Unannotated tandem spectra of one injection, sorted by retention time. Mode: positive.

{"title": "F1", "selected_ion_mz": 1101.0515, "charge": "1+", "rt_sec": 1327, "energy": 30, "Mz": [136.802, 512.232, 409.268, 159.568], "rel_int": [100, 91, 87, 86]}

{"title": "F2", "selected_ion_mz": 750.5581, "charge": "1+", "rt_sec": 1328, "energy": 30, "Mz": [88.112], "rel_int": [100]}

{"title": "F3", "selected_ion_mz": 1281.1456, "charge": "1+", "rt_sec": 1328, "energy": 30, "Mz": [149.131, 454.454, 465.100, 782.591], "rel_int": [100, 93, 84, 80]}

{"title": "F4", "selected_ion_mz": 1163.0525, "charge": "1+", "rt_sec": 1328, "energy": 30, "Mz": [899.595, 676.096, 546.925, 447.849, 541.906], "rel_int": [100, 99, 96, 91, 89]}

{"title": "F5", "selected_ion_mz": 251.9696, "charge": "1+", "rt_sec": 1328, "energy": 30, "Mz": [102.127, 118.122, 88.112, 160.820], "rel_int": [100, 17, 16, 13]}

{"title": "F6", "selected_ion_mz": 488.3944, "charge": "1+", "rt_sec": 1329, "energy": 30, "Mz": [102.127, 277.251, 246.269, 249.357], "rel_int": [100, 99, 99, 88]}

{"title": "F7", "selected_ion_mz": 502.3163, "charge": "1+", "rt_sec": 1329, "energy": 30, "Mz": [88.112, 96.824, 263.490, 112.289, 420.195, 107.899], "rel_int": [100, 21, 21, 19, 19, 18]}

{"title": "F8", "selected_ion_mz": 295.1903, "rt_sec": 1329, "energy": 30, "Mz": [258.701, 137.201, 76.132, 144.452, 53.890, 53.854], "rel_int": [100, 90, 82, 79, 77, 76]}

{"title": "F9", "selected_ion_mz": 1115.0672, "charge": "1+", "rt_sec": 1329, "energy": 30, "Mz": [262.693, 521.370], "rel_int": [100, 94]}

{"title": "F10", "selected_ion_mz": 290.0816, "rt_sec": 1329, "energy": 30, "Mz": [187.978, 169.967, 205.987, 63.007], "rel_int": [100, 55, 53, 26]}

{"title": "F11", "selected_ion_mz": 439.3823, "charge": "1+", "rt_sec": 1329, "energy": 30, "Mz": [89.060, 55.058, 153.058, 193.097, 55.061, 387.773, 166.863], "rel_int": [100, 78, 74, 71, 66, 64, 58]}

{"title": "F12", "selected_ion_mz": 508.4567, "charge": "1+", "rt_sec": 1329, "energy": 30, "Mz": [88.112, 309.724, 476.251, 230.012], "rel_int": [100, 30, 30, 27]}

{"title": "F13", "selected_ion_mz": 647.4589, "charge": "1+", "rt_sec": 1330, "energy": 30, "Mz": [647.456, 96.966, 407.089, 279.338], "rel_int": [100, 15, 14, 14]}

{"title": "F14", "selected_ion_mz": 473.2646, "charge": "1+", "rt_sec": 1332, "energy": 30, "Mz": [59.060, 173.352, 230.168], "rel_int": [100, 37, 30]}

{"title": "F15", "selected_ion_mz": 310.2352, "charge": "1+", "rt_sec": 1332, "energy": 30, "Mz": [310.238, 257.125, 166.954, 105.905, 240.873], "rel_int": [100, 99, 73, 70, 70]}

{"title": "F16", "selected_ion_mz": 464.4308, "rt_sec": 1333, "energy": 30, "Mz": [74.096, 88.112, 150.910, 73.018], "rel_int": [100, 15, 7, 6]}

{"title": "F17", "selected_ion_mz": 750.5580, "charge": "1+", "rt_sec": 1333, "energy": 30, "Mz": [88.112], "rel_int": [100]}

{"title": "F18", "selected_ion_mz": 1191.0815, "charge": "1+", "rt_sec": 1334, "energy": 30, "Mz": [481.949, 464.490, 158.069, 1127.220, 846.602, 694.088, 711.218, 951.349, 798.089, 129.863, 215.144, 858.733, 427.747, 562.620, 1042.674, 408.673, 310.769, 914.869, 663.388, 765.181, 380.731, 301.758, 375.060, 606.152, 471.889, 206.765, 165.877, 541.891, 683.671, 888.654, 219.841, 699.454, 223.017, 559.065, 125.839, 252.025], "rel_int": [100, 97, 97, 94, 91, 87, 87, 86, 85, 84, 84, 84, 83, 83, 81, 81, 80, 80, 80, 80, 80, 79, 79, 79, 78, 78, 77, 77, 77, 76, 76, 76, 75, 75, 74, 74]}

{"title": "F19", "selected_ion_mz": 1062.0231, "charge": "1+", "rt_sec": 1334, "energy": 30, "Mz": [620.450, 264.953, 176.871, 122.055, 246.789, 464.775, 935.094, 256.133, 157.965, 509.973, 244.937, 384.261, 478.045, 414.951, 816.224, 419.052, 922.359, 327.340, 144.116, 343.986, 338.902, 312.022, 378.366, 252.787, 227.831, 543.363, 204.044, 752.700, 660.155, 152.080, 536.718, 632.857, 376.941, 114.148, 292.923, 133.001], "rel_int": [100, 92, 91, 90, 88, 87, 84, 83, 83, 81, 80, 80, 79, 79, 79, 78, 78, 78, 78, 77, 76, 76, 74, 73, 73, 73, 72, 72, 70, 70, 69, 69, 69, 67, 65, 65]}

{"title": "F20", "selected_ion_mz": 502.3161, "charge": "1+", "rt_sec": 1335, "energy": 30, "Mz": [88.112, 102.127, 282.042, 350.310], "rel_int": [100, 25, 22, 21]}

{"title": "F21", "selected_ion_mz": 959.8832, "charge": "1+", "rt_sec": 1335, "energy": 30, "Mz": [176.937, 210.450, 269.372, 258.153, 118.906, 126.596], "rel_int": [100, 97, 97, 93, 90, 83]}

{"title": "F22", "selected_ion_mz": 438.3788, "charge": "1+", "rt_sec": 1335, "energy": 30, "Mz": [292.697, 283.648, 85.113, 97.558, 80.617, 222.465], "rel_int": [100, 96, 95, 95, 94, 91]}

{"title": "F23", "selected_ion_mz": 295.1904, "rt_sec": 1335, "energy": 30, "Mz": [208.407, 86.180, 63.057, 82.439, 204.796, 82.125, 59.356], "rel_int": [100, 96, 96, 95, 95, 93, 87]}

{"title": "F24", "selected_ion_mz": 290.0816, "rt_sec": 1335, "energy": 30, "Mz": [187.977, 205.987, 169.967, 165.938, 54.027, 147.172, 56.986], "rel_int": [100, 76, 36, 34, 33, 32, 31]}

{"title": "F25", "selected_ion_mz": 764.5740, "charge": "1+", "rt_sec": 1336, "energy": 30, "Mz": [102.128], "rel_int": [100]}

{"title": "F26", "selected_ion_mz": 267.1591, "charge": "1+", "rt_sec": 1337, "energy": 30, "Mz": [69.034, 257.527, 82.223, 65.981, 244.590], "rel_int": [100, 92, 92, 91, 87]}

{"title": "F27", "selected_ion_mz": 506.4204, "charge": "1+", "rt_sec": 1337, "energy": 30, "Mz": [88.112, 149.223, 351.487, 266.752, 354.007, 105.499], "rel_int": [100, 41, 38, 37, 36, 34]}

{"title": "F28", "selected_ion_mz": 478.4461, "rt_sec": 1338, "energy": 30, "Mz": [88.112], "rel_int": [100]}

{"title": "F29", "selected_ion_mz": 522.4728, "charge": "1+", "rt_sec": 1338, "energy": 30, "Mz": [88.112, 164.193, 59.068, 179.863, 143.094, 77.954], "rel_int": [100, 58, 58, 54, 53, 50]}

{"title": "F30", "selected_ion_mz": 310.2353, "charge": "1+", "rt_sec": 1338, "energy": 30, "Mz": [310.237, 103.951, 52.914, 180.996, 268.169, 284.769], "rel_int": [100, 65, 57, 56, 55, 54]}

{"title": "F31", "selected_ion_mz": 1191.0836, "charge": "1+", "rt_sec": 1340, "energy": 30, "Mz": [239.237, 224.106, 208.946], "rel_int": [100, 90, 88]}

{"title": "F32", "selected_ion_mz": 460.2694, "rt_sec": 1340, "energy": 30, "Mz": [159.065, 383.318, 119.086, 329.004], "rel_int": [100, 54, 46, 18]}

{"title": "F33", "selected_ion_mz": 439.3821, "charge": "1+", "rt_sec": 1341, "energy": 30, "Mz": [433.739, 126.946, 319.846, 368.689], "rel_int": [100, 96, 84, 82]}

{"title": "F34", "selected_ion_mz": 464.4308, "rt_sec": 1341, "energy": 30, "Mz": [74.096, 88.112, 168.985, 80.022], "rel_int": [100, 14, 6, 6]}

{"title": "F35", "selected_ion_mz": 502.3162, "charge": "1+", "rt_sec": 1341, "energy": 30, "Mz": [88.112, 87.936], "rel_int": [100, 26]}

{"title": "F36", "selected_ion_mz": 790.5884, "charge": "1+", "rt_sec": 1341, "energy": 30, "Mz": [133.086, 89.060, 184.074, 448.025, 251.091], "rel_int": [100, 82, 72, 53, 53]}

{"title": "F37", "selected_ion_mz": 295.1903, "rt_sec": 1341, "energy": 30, "Mz": [73.540, 51.666, 154.646], "rel_int": [100, 95, 88]}

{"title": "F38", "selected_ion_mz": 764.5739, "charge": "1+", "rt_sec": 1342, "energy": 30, "Mz": [102.128], "rel_int": [100]}

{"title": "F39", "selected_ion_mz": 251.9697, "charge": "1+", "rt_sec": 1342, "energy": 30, "Mz": [102.128, 63.430, 109.445, 54.879, 132.138, 127.074, 58.504], "rel_int": [100, 20, 19, 19, 18, 17, 17]}

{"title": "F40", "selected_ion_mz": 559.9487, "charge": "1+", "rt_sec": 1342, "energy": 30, "Mz": [525.897, 180.023, 501.106, 543.909], "rel_int": [100, 78, 71, 69]}

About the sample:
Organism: Caenorhabditis elegans
Acquired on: Thermo Orbitrap ID-X Tribrid
Genotype: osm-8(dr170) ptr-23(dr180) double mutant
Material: whole worms (day 1 adults)
Time: day 1 adult
Medium: NGM plates with OP50, 51 mM NaCl
Method: positive mode lipidomics, C18
Sample: sample source: C.Elegans tissue
Dataset: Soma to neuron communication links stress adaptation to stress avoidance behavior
